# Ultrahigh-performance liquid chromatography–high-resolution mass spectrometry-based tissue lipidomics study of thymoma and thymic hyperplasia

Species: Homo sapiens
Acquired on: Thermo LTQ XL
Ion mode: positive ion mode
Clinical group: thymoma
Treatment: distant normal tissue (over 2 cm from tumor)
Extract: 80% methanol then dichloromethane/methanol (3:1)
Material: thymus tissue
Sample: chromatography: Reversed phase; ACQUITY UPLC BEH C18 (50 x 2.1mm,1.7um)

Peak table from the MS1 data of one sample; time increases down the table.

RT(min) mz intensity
1.18 679.518 1.7e4
1.18 133.060 1.4e4
1.18 920.754 1.4e4
1.18 564.625 1.4e4
1.18 341.316 1.4e4
1.18 200.106 1.1e4
1.18 618.470 1.1e4
1.18 707.622 1.1e4
1.19 582.524 1.0e5
1.19 647.502 9.2e4
1.19 917.784 6.6e4
1.19 620.616 6.2e4
1.19 928.773 5.2e4
1.19 855.806 4.8e4
1.19 147.076 3.2e4
1.19 327.337 3.2e4
1.19 913.752 2.7e4
1.19 200.111 2.7e4
1.19 429.495 2.0e4
1.19 966.360 1.6e4
1.19 244.191 1.3e4
1.19 507.311 1.3e4
1.19 247.233 1.3e4
1.19 141.140 1.3e4
1.19 680.522 1.2e4
1.19 963.641 1.2e4
1.19 283.273 9.7e3
1.21 563.586 6.6e4
1.21 563.510 6.2e4
1.21 282.266 5.5e4
1.21 282.290 5.4e4
1.21 767.685 1.8e4
1.21 433.284 1.5e4
1.21 534.437 1.5e4
1.21 563.443 1.5e4
1.21 398.363 1.5e4
1.21 800.436 1.4e4
1.21 785.503 1.4e4
1.21 265.253 1.2e4
1.21 1148.037 1.1e4
1.21 563.654 1.1e4
1.22 563.593 4.2e4
1.22 282.294 3.7e4
1.22 563.493 2.7e4
1.22 919.748 2.1e4
1.22 148.116 2.0e4
1.22 800.430 1.6e4
1.22 367.234 1.6e4
1.22 724.131 1.5e4
1.22 601.507 1.4e4
1.22 566.405 1.3e4
1.22 575.013 1.1e4
1.24 282.264 4.8e4
1.24 563.601 3.2e4
1.24 458.305 2.1e4
1.24 727.599 1.9e4
1.24 651.524 1.7e4
1.24 200.115 1.7e4
1.24 563.642 1.7e4
1.24 282.306 1.5e4
1.24 914.756 1.2e4
1.24 254.249 1.1e4
1.25 589.566 5.7e4
1.25 282.295 4.0e4
1.25 299.300 1.7e4
1.25 602.462 1.7e4
1.25 665.617 1.4e4
1.25 384.360 1.4e4
1.25 532.227 1.1e4
1.25 364.342 1.1e4
1.25 325.321 9.9e3
1.27 308.295 5.7e4
1.27 282.261 2.0e4
1.27 444.362 1.4e4
1.27 338.330 1.3e4
1.28 445.367 1.5e4
1.28 472.357 1.0e4
1.30 407.332 8.7e4
1.30 296.295 5.2e4
1.30 590.569 1.9e4
1.30 190.106 1.9e4
1.31 551.549 1.1e4
1.33 198.238 2.4e4
1.33 791.558 1.0e4
1.33 384.360 9.5e3
1.34 510.391 1.8e4
1.34 426.466 1.6e4
1.34 334.310 1.3e4
1.34 577.566 1.3e4
1.34 356.279 9.8e3
1.36 747.532 1.5e4
1.36 950.635 1.0e4
1.38 409.331 2.8e4
1.38 725.519 1.6e4
1.39 456.404 3.5e4
1.39 482.419 1.0e4
1.42 703.507 2.0e4
1.42 264.066 1.2e4
1.44 716.401 6.4e4
1.44 681.494 2.0e4
1.46 116.143 2.2e4
1.46 744.431 1.6e4
1.47 659.481 2.2e4
1.47 103.123 1.9e4
1.47 162.113 1.2e4
1.49 250.956 2.5e4
1.49 637.467 1.9e4
1.49 328.321 1.5e4
1.52 615.454 1.7e4
1.54 621.630 1.1e4
1.56 512.394 1.2e4
1.56 500.466 9.8e3
1.57 358.277 1.7e4
1.59 301.322 9.2e4
1.59 105.042 4.2e4
1.59 306.277 2.8e4
1.59 615.579 1.2e4
1.61 348.266 1.2e4
1.62 647.644 4.0e4
1.62 641.594 3.3e4
1.64 394.262 2.0e4
1.64 638.335 1.2e4
1.65 121.122 1.1e5
1.72 336.326 6.7e4
1.72 645.628 2.4e4
1.77 372.293 1.1e5
1.77 310.304 1.1e4
1.77 336.312 1.1e4
1.80 198.243 1.1e4
1.82 479.372 2.6e4
1.84 186.044 1.0e5
1.85 368.425 2.8e4
1.92 434.305 9.6e3
1.97 934.641 7.8e4
2.03 538.144 1.1e4
2.04 186.044 1.1e5
2.10 170.066 4.6e4
2.18 138.055 6.4e4
2.24 103.123 3.7e4
2.26 125.107 2.9e4
2.26 171.992 9.3e3
2.35 102.126 9.4e3
2.36 121.122 8.9e4
2.40 151.035 2.0e4
2.42 184.074 1.1e5
2.43 144.102 9.5e3
2.47 436.341 2.1e4
2.54 125.986 5.0e4
2.54 122.096 2.8e4
2.54 621.628 1.3e4
2.54 475.357 1.0e4
2.56 647.645 3.0e4
2.58 360.324 1.3e4
2.59 355.369 9.6e4
2.59 189.102 6.7e4
2.59 623.644 1.9e4
2.61 648.647 1.1e4
2.66 398.345 2.7e4
2.66 407.351 1.0e4
2.77 125.986 4.7e4
2.77 142.026 3.4e4
2.82 238.144 3.5e4
2.86 121.122 1.0e5
2.89 383.400 1.5e4
3.00 509.323 2.0e4
3.01 493.349 2.8e4
3.07 434.374 1.2e4
3.08 384.360 9.4e3
3.10 130.159 3.0e4
3.16 184.074 1.1e5
3.16 121.122 9.4e4
3.17 109.076 1.0e4
3.19 536.502 1.6e4
3.21 171.149 7.4e4
3.24 187.126 1.4e4
3.28 115.123 2.1e4
3.33 429.396 1.0e4
3.41 556.529 2.6e4
3.42 184.170 2.0e4
3.48 121.122 9.6e4
3.51 174.160 8.8e4
3.60 111.091 2.7e4
3.62 120.044 1.0e4
3.80 492.440 1.0e4
3.82 448.391 5.8e4
3.85 121.122 1.0e5
3.92 174.160 9.5e4
4.01 121.122 1.1e5
4.03 788.542 2.5e4
4.04 384.335 1.1e4
4.08 138.055 6.1e4
4.10 924.559 2.3e4
4.16 512.519 2.1e4
4.16 512.486 2.0e4
4.16 384.336 1.3e4
4.16 512.479 9.5e3
4.20 214.090 1.3e4
4.20 719.568 1.1e4
4.23 462.146 8.5e4
4.23 429.421 1.0e4
